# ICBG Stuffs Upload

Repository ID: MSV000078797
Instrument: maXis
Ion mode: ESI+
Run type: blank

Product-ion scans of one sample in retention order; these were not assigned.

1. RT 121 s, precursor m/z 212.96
51.51; 3462 | 62.34; 3013 | 78.96; 3589 | 97.00; 3589 | 97.96; 10000
106.96; 6602 | 110.38; 3655 | 115.97; 4358 | 118.93; 2820 | 124.97; 2886
125.48; 2886 | 125.98; 2949 | 133.98; 6284 | 134.05; 3013 | 134.98; 3013
135.97; 3142 | 136.94; 3333 | 138.96; 2820 | 142.98; 2820 | 143.47; 3911
153.16; 3333 | 156.98; 2693 | 163.46; 2949 | 163.98; 3013 | 172.97; 3718
195.91; 2756 | 200.94; 3589 | 212.92; 3076

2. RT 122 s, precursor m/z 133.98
63.59; 3621 | 97.96; 3252 | 106.96; 2454 | 107.47; 1718 | 116.93; 4111
120.94; 3252 | 124.36; 1166 | 125.48; 3682 | 128.97; 1718 | 133.98; 10000

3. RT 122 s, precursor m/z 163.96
47.87; 5195 | 97.97; 5195 | 106.96; 3823 | 106.99; 2646 | 108.97; 1372
115.97; 5488 | 116.93; 3628 | 120.02; 3530 | 124.98; 5293 | 133.93; 5391
133.98; 10000 | 134.04; 2942 | 134.48; 5098 | 134.98; 6567 | 135.97; 5786
136.96; 4707 | 139.01; 4412 | 140.56; 4314 | 142.99; 4902 | 143.48; 4412
143.98; 4019 | 144.92; 1569 | 145.14; 3235 | 145.95; 8335 | 147.98; 2744
152.96; 6963 | 154.96; 5000 | 163.96; 4019

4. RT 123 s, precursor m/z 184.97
47.25; 3113 | 49.84; 3643 | 60.26; 3975 | 74.10; 3774 | 85.18; 3445
88.95; 3445 | 97.96; 3047 | 98.46; 4900 | 104.96; 3113 | 106.97; 3311
108.96; 4570 | 115.97; 6621 | 120.95; 4172 | 124.97; 7949 | 133.98; 10000
134.48; 3245 | 134.94; 6357 | 134.98; 3840 | 135.27; 3179 | 136.95; 3047
138.87; 3047 | 138.96; 3047 | 142.98; 7085 | 145.95; 3047 | 155.95; 4370
164.47; 3975 | 174.99; 3245 | 182.98; 3113

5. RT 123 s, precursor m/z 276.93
88.35; 3928 | 111.11; 4731 | 116.93; 4375 | 123.12; 3035 | 134.94; 5356
136.68; 3394 | 147.04; 3303 | 153.96; 2856 | 158.77; 4197 | 162.94; 4019
168.93; 3928 | 181.92; 7944 | 182.89; 4822 | 188.97; 3572 | 194.30; 4197
195.94; 3840 | 198.94; 4106 | 199.93; 3660 | 202.94; 2856 | 212.92; 3928
216.97; 3750 | 217.93; 2947 | 230.93; 2856 | 234.95; 10000 | 235.95; 3215
236.91; 3572 | 248.94; 4197 | 252.94; 3481

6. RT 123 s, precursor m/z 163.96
51.00; 1919 | 72.93; 1428 | 79.16; 1592 | 88.96; 2612 | 90.30; 490
96.01; 1919 | 97.94; 2205 | 97.96; 3347 | 100.95; 1266 | 104.01; 694
110.93; 2123 | 111.00; 490 | 114.99; 490 | 115.97; 4285 | 116.47; 2367
116.93; 1796 | 118.93; 1470 | 124.98; 2285 | 133.98; 10000 | 134.94; 2612
135.95; 1552 | 136.95; 1877 | 142.99; 4734 | 144.00; 1306 | 147.51; 857
150.03; 1592 | 155.98; 2205 | 156.96; 1796

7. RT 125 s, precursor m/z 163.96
49.93; 2413 | 88.95; 3447 | 89.95; 3447 | 97.96; 5000 | 106.96; 5977
109.21; 2184 | 112.37; 2356 | 115.97; 5747 | 116.94; 4941 | 120.94; 5288
120.97; 3621 | 121.94; 2184 | 124.97; 3391 | 132.96; 2413 | 133.98; 2815
134.48; 3447 | 134.94; 10000 | 134.98; 2356 | 134.99; 3333 | 142.99; 2413
143.49; 7012 | 143.99; 3562 | 144.98; 2874 | 148.95; 2700 | 152.95; 2644
154.96; 3447 | 156.96; 2874 | 158.97; 2529

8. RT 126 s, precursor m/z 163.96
78.65; 1127 | 88.95; 2303 | 97.96; 3088 | 100.99; 1960 | 106.97; 5786
107.96; 2793 | 109.18; 539 | 115.97; 5293 | 116.08; 784 | 116.86; 2157
116.93; 3677 | 120.30; 833 | 120.94; 2157 | 124.76; 1617 | 124.97; 10000
125.48; 2695 | 133.98; 5835 | 134.48; 2793 | 134.94; 8726 | 136.95; 1030
142.98; 5244 | 143.26; 1030 | 143.48; 2500 | 152.95; 1520 | 153.91; 883
158.94; 2354

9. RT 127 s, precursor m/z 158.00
49.66; 1449 | 98.96; 3623 | 102.84; 942 | 115.97; 7319 | 117.97; 4709
118.92; 3840 | 119.72; 2610 | 124.97; 5581 | 125.97; 3333 | 126.83; 1666
133.98; 10000 | 134.09; 942 | 134.19; 1449 | 134.94; 5146 | 134.98; 3550
137.08; 1594 | 138.04; 2463 | 142.95; 4058 | 142.99; 3406 | 143.82; 1377
143.92; 580 | 144.81; 1377 | 145.43; 1232 | 146.03; 1884 | 146.49; 4348
152.49; 3984 | 152.96; 4275

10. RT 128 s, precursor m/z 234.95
75.96; 2500 | 92.75; 2394 | 97.55; 3086 | 98.00; 2766 | 106.95; 2288
130.94; 2554 | 132.95; 2766 | 134.09; 2446 | 134.87; 2394 | 134.95; 2288
142.70; 2394 | 152.95; 3245 | 168.93; 4788 | 180.94; 3457 | 181.92; 2500
183.91; 2446 | 186.93; 5264 | 198.93; 9414 | 199.93; 2394 | 200.92; 4097
204.43; 2712 | 216.94; 4363 | 217.94; 2446 | 218.18; 2340 | 218.94; 4043
220.95; 2874 | 230.80; 2340 | 234.95; 10000

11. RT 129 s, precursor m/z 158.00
53.44; 4736 | 97.96; 5791 | 104.95; 3579 | 113.96; 4946 | 116.94; 4421
116.97; 5366 | 117.50; 4526 | 119.09; 5366 | 124.98; 5054 | 125.47; 5156
125.98; 6948 | 126.43; 2000 | 128.96; 4841 | 133.98; 10000 | 134.94; 3264
137.95; 4106 | 138.29; 2211 | 142.98; 3684 | 152.95; 10000

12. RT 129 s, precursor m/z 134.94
50.92; 4500 | 56.07; 6602 | 58.59; 3900 | 105.41; 4398 | 106.97; 10000
116.94; 5500 | 134.95; 4801

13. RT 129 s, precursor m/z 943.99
196.95; 4355 | 285.80; 6040 | 299.92; 2573 | 312.46; 5049 | 415.64; 1980
451.50; 4556 | 466.88; 5249 | 480.48; 4556 | 498.50; 5547 | 507.50; 3564
566.00; 2573 | 657.56; 4355 | 657.96; 2476 | 679.04; 2178 | 690.70; 4060
721.42; 4355 | 766.70; 5146 | 769.99; 2971 | 790.45; 1089 | 791.62; 1683
791.79; 2079 | 881.99; 2178 | 901.96; 2971 | 902.20; 3169 | 903.01; 4653
926.61; 1188 | 943.88; 2377 | 944.00; 10000

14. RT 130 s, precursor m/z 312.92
156.42; 3799 | 181.16; 3489 | 190.93; 4109 | 223.95; 3799 | 225.92; 3721
229.92; 4729 | 233.90; 3567 | 242.43; 5581 | 243.41; 4031 | 244.03; 3567
244.42; 4729 | 247.00; 3799 | 258.90; 6587 | 259.41; 3567 | 263.88; 3257
263.90; 3257 | 271.42; 3721 | 276.91; 9844 | 278.92; 3953 | 281.86; 4729
290.90; 3721 | 291.40; 3411 | 294.92; 10000 | 295.91; 3257 | 296.86; 3643
296.91; 3489 | 301.89; 4651 | 312.94; 3799

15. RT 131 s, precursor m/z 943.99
202.48; 2072 | 285.65; 2072 | 442.48; 1893 | 442.52; 2722 | 451.49; 3137
452.00; 2664 | 458.39; 1893 | 463.33; 3372 | 480.46; 3550 | 481.96; 2485
482.23; 2072 | 498.52; 2249 | 544.65; 1835 | 584.73; 2249 | 603.01; 1243
675.73; 1656 | 698.73; 2012 | 754.74; 1893 | 769.91; 2307 | 775.05; 3372
789.99; 1538 | 790.04; 1656 | 790.22; 2130 | 821.78; 2012 | 901.98; 1479
902.97; 1716 | 943.98; 10000 | 944.18; 2072

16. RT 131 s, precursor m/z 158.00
46.77; 5479 | 97.96; 4807 | 102.95; 3364 | 107.46; 4712 | 115.01; 3750
115.97; 5674 | 116.47; 5576 | 116.93; 8076 | 124.98; 5098 | 125.47; 6060
125.97; 6152 | 131.08; 3943 | 131.97; 3364 | 133.98; 10000 | 134.00; 6348
134.49; 4712 | 134.75; 2595 | 134.94; 5288 | 135.04; 4326 | 135.95; 2788
137.40; 4519 | 138.95; 4905 | 142.98; 9810 | 143.48; 5386 | 143.99; 5098
152.96; 3845 | 153.96; 4326 | 155.04; 2595

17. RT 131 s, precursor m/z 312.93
77.73; 3076 | 140.92; 4077 | 186.91; 3538 | 196.92; 3000 | 199.66; 4231
209.40; 3538 | 213.08; 3616 | 218.89; 3923 | 225.87; 4077 | 225.91; 3384
226.45; 3770 | 241.88; 4077 | 242.91; 3154 | 243.90; 3230 | 245.90; 3076
258.89; 6230 | 260.92; 4460 | 269.94; 4385 | 276.90; 10000 | 277.96; 3538
278.94; 4153 | 283.89; 3308 | 294.92; 7539 | 295.92; 5386 | 296.89; 3462
296.92; 3691 | 298.91; 3000 | 312.93; 6230

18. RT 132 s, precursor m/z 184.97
67.15; 2678 | 87.46; 3552 | 88.95; 2896 | 97.96; 3936 | 100.96; 2350
106.96; 5303 | 115.97; 5083 | 120.96; 1913 | 124.98; 3279 | 126.97; 2186
127.94; 2405 | 133.98; 10000 | 134.48; 3552 | 134.95; 2732 | 134.98; 5356
136.95; 3496 | 138.96; 2240 | 139.05; 3225 | 142.99; 4480 | 143.49; 3059
143.98; 2568 | 151.56; 2896 | 152.95; 2186 | 158.96; 2295 | 168.97; 3169
174.99; 4316 | 175.99; 2350 | 176.99; 2952

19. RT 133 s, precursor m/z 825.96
150.97; 1974 | 155.98; 987 | 221.22; 1415 | 236.97; 1448 | 240.94; 1151
247.94; 1250 | 263.90; 1184 | 266.88; 1809 | 283.91; 1020 | 313.96; 1415
317.93; 1053 | 336.68; 987 | 339.21; 1415 | 364.03; 1578 | 417.94; 1053
449.92; 1283 | 453.57; 1053 | 462.97; 1448 | 471.92; 1382 | 554.00; 1020
565.97; 1118 | 581.94; 3157 | 583.91; 1118 | 657.68; 1710 | 678.04; 1250
693.94; 1349 | 695.95; 1382 | 825.96; 10000

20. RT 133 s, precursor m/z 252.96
47.67; 1831 | 74.20; 1611 | 109.11; 1868 | 111.17; 1501 | 111.54; 1831
128.29; 1575 | 134.61; 2051 | 152.95; 2856 | 153.07; 1575 | 153.12; 2344
153.30; 1978 | 164.66; 2380 | 173.65; 1575 | 180.92; 1575 | 186.25; 1611
191.94; 1648 | 198.93; 6079 | 200.92; 3516 | 203.90; 1868 | 208.91; 1758
208.94; 1941 | 216.94; 10000 | 221.95; 1648 | 231.44; 1831 | 234.95; 9634
235.95; 2710 | 236.94; 2417 | 252.95; 4175

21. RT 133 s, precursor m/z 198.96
49.87; 3760 | 61.91; 3418 | 63.38; 3589 | 70.92; 3845 | 78.51; 3845
86.31; 3760 | 98.00; 3503 | 101.86; 3931 | 122.94; 4358 | 126.95; 3674
134.46; 3674 | 136.63; 3418 | 138.96; 8716 | 139.95; 3845 | 147.39; 3674
152.99; 3418 | 156.97; 3589 | 157.97; 4102 | 158.97; 7861 | 161.03; 3333
174.98; 9399 | 175.00; 4700 | 176.98; 10000 | 180.94; 3760 | 182.96; 4700
190.96; 4187 | 191.93; 4443 | 192.99; 4358

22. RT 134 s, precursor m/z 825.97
134.47; 1594 | 150.24; 1810 | 245.94; 1681 | 265.89; 1638 | 273.84; 2241
294.37; 1940 | 357.91; 1940 | 405.95; 2069 | 429.90; 1594 | 431.94; 2026
470.90; 1768 | 531.95; 1982 | 566.93; 1724 | 570.69; 1768 | 583.73; 1724
610.67; 1681 | 611.27; 2328 | 613.74; 1897 | 620.75; 2371 | 670.23; 1982
676.03; 1982 | 693.92; 2585 | 693.96; 1681 | 695.93; 1853 | 710.28; 1638
715.67; 1724 | 823.02; 2069 | 825.96; 10000

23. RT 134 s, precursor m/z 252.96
58.63; 1287 | 109.36; 1064 | 133.02; 1312 | 155.97; 1832 | 156.98; 1089
169.44; 1262 | 172.97; 1262 | 175.00; 1039 | 176.22; 1163 | 180.92; 2178
182.57; 1683 | 184.91; 1262 | 192.96; 1089 | 193.85; 1114 | 194.16; 1659
198.93; 6411 | 199.93; 2252 | 208.93; 1139 | 216.94; 5073 | 217.94; 1559
227.86; 1163 | 231.05; 1312 | 231.94; 1732 | 234.95; 10000 | 235.95; 2178
236.94; 1956 | 248.93; 1312 | 252.96; 2351

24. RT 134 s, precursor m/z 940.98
64.86; 6963 | 115.04; 7319 | 155.08; 6787 | 253.03; 8394 | 386.49; 7319
395.47; 8037 | 400.30; 9287 | 423.54; 6606 | 442.99; 7681 | 502.64; 4822
545.93; 4106 | 625.92; 4822 | 664.79; 5894 | 677.98; 5894 | 739.64; 7144
754.80; 4465 | 790.04; 4465 | 790.68; 1964 | 901.98; 10000 | 902.01; 5894
903.01; 5537 | 904.08; 6963

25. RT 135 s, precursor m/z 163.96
97.96; 1349 | 98.96; 3315 | 106.97; 4102 | 115.97; 1854 | 117.97; 3203
124.97; 5786 | 133.98; 6182 | 134.00; 1068 | 134.48; 2754 | 134.98; 2810
136.94; 2247 | 142.99; 10000 | 145.96; 1854 | 146.46; 2866 | 152.95; 1011
154.91; 1967 | 156.96; 2416

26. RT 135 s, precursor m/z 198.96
51.98; 1990 | 53.94; 3718 | 65.13; 1832 | 65.39; 2461 | 67.67; 1885
69.95; 2356 | 100.01; 1885 | 116.94; 2461 | 120.96; 2095 | 122.95; 2827
124.35; 2776 | 128.95; 2512 | 134.94; 2776 | 137.43; 2776 | 138.95; 7119
140.96; 3088 | 146.61; 2878 | 149.44; 2356 | 156.97; 10000 | 158.97; 3926
168.93; 2932 | 168.97; 1990 | 174.98; 6230 | 175.97; 2042 | 176.98; 5444
177.01; 1885 | 193.99; 2095 | 194.99; 2146

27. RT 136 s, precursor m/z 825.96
150.73; 1891 | 223.51; 1927 | 261.92; 1418 | 280.00; 1818 | 330.96; 1345
342.53; 1237 | 358.90; 1237 | 431.92; 1746 | 447.91; 1237 | 469.93; 1637
471.93; 1637 | 512.26; 1527 | 541.92; 1600 | 563.97; 1382 | 583.94; 1672
607.95; 2036 | 609.44; 1600 | 612.69; 1490 | 638.00; 1382 | 680.84; 1237
693.94; 3601 | 694.92; 1564 | 697.96; 1309 | 700.73; 1309 | 705.81; 1273
790.80; 1818 | 823.00; 1237 | 825.96; 10000

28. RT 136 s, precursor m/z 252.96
68.72; 1081 | 134.47; 831 | 163.97; 1081 | 173.41; 1019 | 179.00; 894
180.93; 1019 | 182.92; 1227 | 183.91; 873 | 188.89; 936 | 192.90; 1019
193.91; 936 | 198.93; 4346 | 199.93; 2245 | 200.91; 1497 | 207.03; 1122
209.93; 1019 | 216.94; 2620 | 216.98; 1310 | 217.44; 853 | 217.92; 1227
217.95; 853 | 218.94; 1019 | 220.35; 977 | 234.95; 10000 | 234.99; 1185
236.95; 915 | 252.95; 1892 | 252.99; 1185

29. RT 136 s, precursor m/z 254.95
49.17; 2024 | 57.42; 1829 | 64.94; 1790 | 84.38; 1750 | 93.08; 2257
100.53; 1946 | 124.98; 2140 | 125.77; 1907 | 135.13; 1868 | 152.08; 2101
158.93; 2024 | 163.63; 1946 | 176.94; 1750 | 180.92; 4124 | 189.39; 2412
198.93; 8325 | 198.95; 2140 | 202.95; 1790 | 203.94; 2024 | 214.94; 2101
216.94; 6226 | 217.93; 1946 | 217.97; 2296 | 218.93; 1946 | 234.95; 10000
235.95; 2996 | 239.92; 2490 | 252.96; 3462

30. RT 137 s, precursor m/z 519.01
95.01; 5103 | 114.32; 8125 | 117.98; 4792 | 167.95; 5625 | 176.02; 4895
183.97; 5000 | 191.69; 4792 | 244.40; 4792 | 250.91; 10000 | 255.89; 6040
256.97; 6250 | 292.98; 5210 | 300.98; 4792 | 307.87; 4895 | 321.93; 6772
330.96; 5312 | 338.79; 5210 | 345.02; 5415 | 395.48; 4895 | 406.84; 7710
414.84; 7603 | 418.82; 5415 | 420.85; 5522 | 425.87; 5415 | 434.92; 5210
437.94; 5625 | 454.93; 4895 | 475.95; 4895

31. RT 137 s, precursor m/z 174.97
49.95; 2128 | 53.82; 2510 | 56.77; 1787 | 58.55; 1617 | 83.90; 2297
85.22; 2170 | 85.56; 1830 | 97.96; 2340 | 106.99; 2085 | 116.93; 2128
120.01; 1873 | 125.48; 1702 | 128.43; 1830 | 128.95; 2000 | 133.98; 2042
134.94; 1744 | 135.97; 1873 | 138.93; 1830 | 138.95; 4639 | 139.95; 1873
140.95; 2213 | 142.98; 2128 | 143.98; 1702 | 156.97; 5532 | 157.96; 1575
157.98; 2128 | 174.97; 10000 | 175.05; 2170

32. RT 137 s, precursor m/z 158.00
97.96; 2122 | 99.96; 2771 | 106.97; 2380 | 111.86; 2208 | 115.97; 3506
118.52; 1688 | 120.92; 2338 | 122.94; 519 | 124.97; 2815 | 125.45; 866
125.50; 693 | 133.98; 4805 | 134.94; 779 | 138.95; 519 | 139.95; 1948
142.99; 10000 | 143.31; 606 | 143.49; 2510 | 143.72; 866 | 145.84; 823
146.96; 1904 | 152.95; 1991 | 157.94; 1602

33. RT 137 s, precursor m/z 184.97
97.96; 8013 | 104.96; 3425 | 104.99; 4727 | 106.96; 3562 | 116.93; 3630
119.01; 2876 | 122.97; 3630 | 124.97; 8423 | 125.11; 3357 | 125.48; 4041
133.98; 10000 | 134.47; 2739 | 134.98; 4246 | 138.95; 3289 | 140.97; 2534
142.99; 4453 | 143.49; 4453 | 143.98; 2808 | 151.98; 3289 | 152.96; 2739
155.96; 4246 | 156.95; 2603 | 157.02; 2534 | 170.96; 5752 | 172.97; 3904
173.96; 4041 | 174.85; 2603 | 174.98; 2739

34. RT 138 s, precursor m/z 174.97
48.50; 1222 | 64.11; 1346 | 68.43; 1447 | 88.95; 1247 | 98.46; 1497
105.20; 1197 | 106.96; 1346 | 107.00; 1222 | 112.36; 1197 | 115.97; 1272
120.45; 1197 | 120.95; 1272 | 121.94; 1296 | 122.95; 2045 | 133.98; 3367
134.95; 1970 | 138.96; 4238 | 139.95; 2644 | 140.96; 1846 | 141.96; 1471
143.48; 1247 | 151.47; 1521 | 152.96; 2468 | 154.94; 1497 | 156.96; 1870
157.97; 2020 | 158.96; 3142 | 174.97; 10000

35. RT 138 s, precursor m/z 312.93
138.93; 4500 | 148.63; 5298 | 174.80; 4700 | 174.90; 3000 | 202.90; 3401
217.96; 5298 | 227.06; 5400 | 237.95; 3899 | 238.95; 4099 | 246.90; 4399
248.01; 3701 | 258.90; 10000 | 260.88; 3799 | 265.88; 4800 | 269.91; 4700
273.88; 3201 | 276.92; 6201 | 277.90; 4600 | 285.39; 3701 | 288.33; 3201
290.82; 4700 | 291.89; 3899 | 294.92; 5298 | 294.98; 4900 | 296.21; 3999
308.90; 5898 | 312.93; 3701 | 312.94; 4399

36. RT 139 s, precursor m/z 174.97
83.58; 1619 | 92.76; 2063 | 97.96; 1492 | 101.93; 1460 | 116.93; 1619
120.97; 1460 | 122.95; 1492 | 124.97; 3777 | 125.98; 1523 | 127.95; 1492
133.98; 5747 | 134.48; 1619 | 134.94; 1619 | 134.98; 2190 | 138.95; 8159
139.92; 1619 | 140.96; 2666 | 142.05; 1555 | 142.98; 5366 | 154.99; 1841
155.46; 1714 | 156.79; 1492 | 156.97; 5747 | 157.96; 1809 | 158.96; 1555
166.97; 1619 | 170.96; 1492 | 174.97; 10000

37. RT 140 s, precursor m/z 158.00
88.96; 4375 | 96.75; 2250 | 97.96; 3813 | 98.96; 3813 | 106.96; 3813
106.99; 2250 | 115.51; 2688 | 115.97; 2876 | 116.46; 2812 | 116.93; 2000
124.98; 3125 | 125.48; 4062 | 125.97; 2688 | 126.97; 3625 | 133.98; 10000
134.95; 5186 | 134.98; 4187 | 135.00; 3625 | 135.49; 1750 | 135.71; 2000
135.98; 3438 | 137.35; 3313 | 138.94; 3000 | 138.96; 2188 | 142.99; 9189
143.49; 2625 | 144.08; 1937 | 150.98; 2000

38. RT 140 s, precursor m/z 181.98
61.45; 1702 | 88.96; 4148 | 97.97; 7183 | 100.93; 1437 | 102.96; 2712
106.96; 2394 | 114.97; 1755 | 115.97; 5000 | 116.10; 905 | 116.93; 1809
116.99; 1489 | 120.96; 2340 | 124.98; 10000 | 130.32; 2340 | 133.99; 2979
134.43; 1702 | 134.48; 2820 | 134.95; 1809 | 136.33; 1383 | 136.95; 2128
138.96; 2074 | 142.98; 6274 | 143.48; 2500 | 143.99; 2500 | 152.96; 4734
156.97; 2181 | 162.98; 2234 | 174.97; 5264

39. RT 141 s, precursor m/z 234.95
75.35; 2258 | 113.96; 2151 | 130.94; 2366 | 131.00; 2312 | 132.90; 1774
132.95; 2258 | 139.99; 2419 | 140.98; 2097 | 152.96; 5430 | 152.98; 3279
160.91; 1882 | 168.94; 3064 | 173.98; 1827 | 181.92; 1990 | 182.91; 1882
183.91; 1990 | 195.59; 1774 | 198.93; 6934 | 200.95; 2634 | 201.93; 2151
204.95; 1882 | 209.92; 2258 | 210.92; 2957 | 212.94; 2957 | 214.96; 2151
216.94; 3872 | 232.97; 2258 | 234.95; 10000

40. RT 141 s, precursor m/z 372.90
134.94; 3760 | 187.53; 4871 | 190.95; 3247 | 198.95; 3162 | 216.40; 5898
227.42; 4529 | 256.89; 4785 | 257.94; 5127 | 262.85; 2563 | 271.91; 1025
302.86; 2991 | 304.88; 4016 | 306.87; 1624 | 308.26; 2649 | 316.87; 3503
317.76; 4614 | 320.86; 2734 | 336.87; 2136 | 338.86; 2734 | 339.88; 1965
345.22; 2649 | 346.89; 1111 | 348.89; 4614 | 352.88; 5044 | 354.89; 10000
355.88; 2393 | 356.89; 2734 | 372.90; 6152

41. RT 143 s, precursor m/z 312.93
58.55; 3418 | 137.82; 2974 | 148.47; 3228 | 149.06; 2849 | 163.52; 3228
192.91; 2722 | 199.13; 2786 | 208.40; 2786 | 214.92; 2468 | 233.44; 3037
234.89; 3037 | 240.88; 2468 | 245.86; 3481 | 245.90; 2595 | 260.89; 2532
261.89; 3164 | 267.91; 2786 | 274.93; 2974 | 276.90; 5884 | 278.91; 2468
286.90; 2595 | 294.86; 2468 | 294.92; 10000 | 295.91; 3164 | 297.90; 2913
306.89; 3354 | 310.96; 2849 | 312.93; 3164

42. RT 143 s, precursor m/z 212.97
96.93; 1777 | 97.96; 1984 | 106.96; 2438 | 107.05; 1942 | 115.97; 3801
116.47; 2148 | 116.97; 2067 | 118.93; 2356 | 120.96; 1859 | 122.97; 1405
124.98; 1736 | 127.04; 2067 | 133.98; 10000 | 134.48; 3718 | 134.98; 2438
135.95; 1818 | 135.99; 1488 | 136.94; 1984 | 138.96; 2231 | 142.99; 5288
143.98; 2520 | 151.96; 1447 | 156.96; 1736 | 172.97; 1984 | 187.96; 1611
188.97; 1736 | 192.99; 1528 | 199.93; 2067

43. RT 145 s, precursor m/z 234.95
60.12; 3408 | 61.88; 3630 | 94.94; 3704 | 106.97; 3926 | 122.98; 3110
133.97; 3555 | 133.99; 4592 | 156.96; 3408 | 158.99; 3186 | 160.91; 3926
168.93; 7109 | 169.95; 3630 | 170.97; 4221 | 174.99; 3926 | 180.93; 8594
182.91; 4519 | 186.93; 4741 | 193.95; 3408 | 194.91; 3333 | 198.25; 3333
198.92; 5332 | 199.09; 4221 | 200.92; 3408 | 203.95; 3481 | 209.93; 4297
218.93; 3333 | 232.97; 3408 | 234.95; 10000

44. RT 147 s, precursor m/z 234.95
55.83; 2510 | 60.17; 2313 | 113.66; 2313 | 116.90; 2079 | 120.94; 1882
123.30; 2235 | 124.98; 2313 | 134.94; 1960 | 150.92; 2313 | 155.98; 2274
158.97; 2079 | 160.04; 2040 | 166.97; 1960 | 168.92; 2864 | 170.92; 2040
172.97; 2274 | 175.93; 2079 | 176.49; 2196 | 187.95; 2157 | 191.07; 2393
191.94; 2118 | 192.96; 2000 | 198.93; 7217 | 199.91; 2235 | 208.93; 4941
216.93; 2783 | 230.22; 2000 | 234.95; 10000

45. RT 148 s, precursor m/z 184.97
72.09; 2386 | 88.96; 3010 | 97.96; 3181 | 98.46; 3240 | 99.97; 2102
101.42; 2671 | 104.96; 5229 | 106.96; 2216 | 114.99; 3069 | 116.97; 3408
119.43; 2842 | 123.01; 2500 | 124.98; 5737 | 131.97; 2159 | 133.98; 10000
134.09; 2898 | 134.97; 2556 | 138.98; 2783 | 142.99; 7271 | 143.49; 4658
143.98; 2615 | 152.96; 2273 | 154.96; 2954 | 158.96; 2556 | 166.96; 3069
172.97; 5566 | 174.98; 2954 | 175.99; 2216

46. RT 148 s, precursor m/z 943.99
320.48; 2566 | 348.48; 2673 | 351.32; 2139 | 397.59; 1337 | 447.01; 963
470.47; 2620 | 484.37; 2300 | 565.94; 1177 | 614.78; 2192 | 663.72; 1069
668.66; 2246 | 688.48; 1765 | 738.68; 1337 | 780.66; 1177 | 785.73; 1818
842.16; 1604 | 847.53; 1498 | 895.50; 2406 | 901.98; 909 | 916.94; 749
923.02; 1337 | 927.85; 856 | 930.51; 1390 | 932.72; 1016 | 940.38; 963
942.13; 749 | 943.99; 10000 | 944.12; 2354

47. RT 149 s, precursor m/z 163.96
54.13; 370 | 68.15; 4370 | 88.95; 4221 | 92.23; 2593 | 97.95; 3481
106.97; 9702 | 107.96; 3999 | 115.97; 6816 | 116.93; 3999 | 118.93; 3481
124.97; 3408 | 126.03; 2296 | 128.45; 5405 | 133.98; 10000 | 134.94; 3777
137.26; 1111 | 138.95; 4519 | 142.98; 7109 | 143.48; 3704 | 144.98; 4888
145.21; 2000 | 151.99; 4741 | 156.96; 1777 | 163.96; 4370

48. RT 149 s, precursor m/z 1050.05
85.04; 4321 | 128.06; 4067 | 129.05; 10000 | 130.05; 3306 | 130.16; 2966
131.82; 1526 | 330.94; 3389 | 511.78; 3560 | 528.75; 4832 | 668.65; 2795
677.99; 2542 | 715.05; 3389 | 774.66; 424 | 790.97; 3813 | 825.98; 2373
879.98; 2795 | 898.78; 2203 | 902.02; 1271 | 903.03; 1440 | 933.45; 2288
943.98; 3135 | 1005.97; 2881 | 1006.02; 2034 | 1006.32; 932 | 1006.97; 2457
1025.60; 678 | 1047.92; 2288

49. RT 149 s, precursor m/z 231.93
60.84; 3015 | 67.59; 4841 | 79.54; 3889 | 90.62; 2698 | 99.08; 4048
106.54; 3254 | 119.27; 3096 | 133.44; 2778 | 140.91; 2856 | 149.91; 3015
150.91; 3730 | 152.93; 2856 | 152.95; 3333 | 156.95; 3572 | 158.93; 2937
159.84; 2698 | 160.91; 5952 | 168.44; 4365 | 168.93; 10000 | 175.99; 3889
178.92; 3572 | 183.98; 3967 | 184.93; 2856 | 186.94; 3015 | 198.76; 3333
208.92; 2937 | 216.94; 7856 | 222.93; 3491

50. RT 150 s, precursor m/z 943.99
50.07; 3889 | 66.66; 1111 | 150.97; 3889 | 211.20; 2778 | 321.46; 3264
363.99; 2917 | 366.14; 486 | 368.46; 3472 | 377.48; 3193 | 451.48; 3818
469.81; 1111 | 498.89; 764 | 507.50; 1042 | 673.37; 972 | 678.01; 1736
754.70; 2708 | 758.69; 2153 | 767.58; 625 | 780.02; 2500 | 806.44; 2014
902.00; 1666 | 941.51; 3542 | 943.98; 10000 | 944.19; 2986 | 944.26; 1320

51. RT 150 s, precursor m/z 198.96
51.59; 1852 | 96.26; 1852 | 98.14; 2825 | 113.05; 2917 | 115.98; 1666
116.94; 1898 | 116.98; 2177 | 117.94; 2314 | 120.95; 3518 | 120.97; 2825
129.08; 2778 | 131.98; 2314 | 132.58; 2130 | 134.94; 2177 | 135.94; 1991
138.96; 5186 | 140.96; 2639 | 142.79; 1852 | 144.92; 2222 | 152.95; 2037
156.97; 3704 | 157.97; 2177 | 168.93; 2084 | 174.98; 10000 | 175.97; 2130
176.98; 3518 | 192.98; 2222 | 194.90; 2593
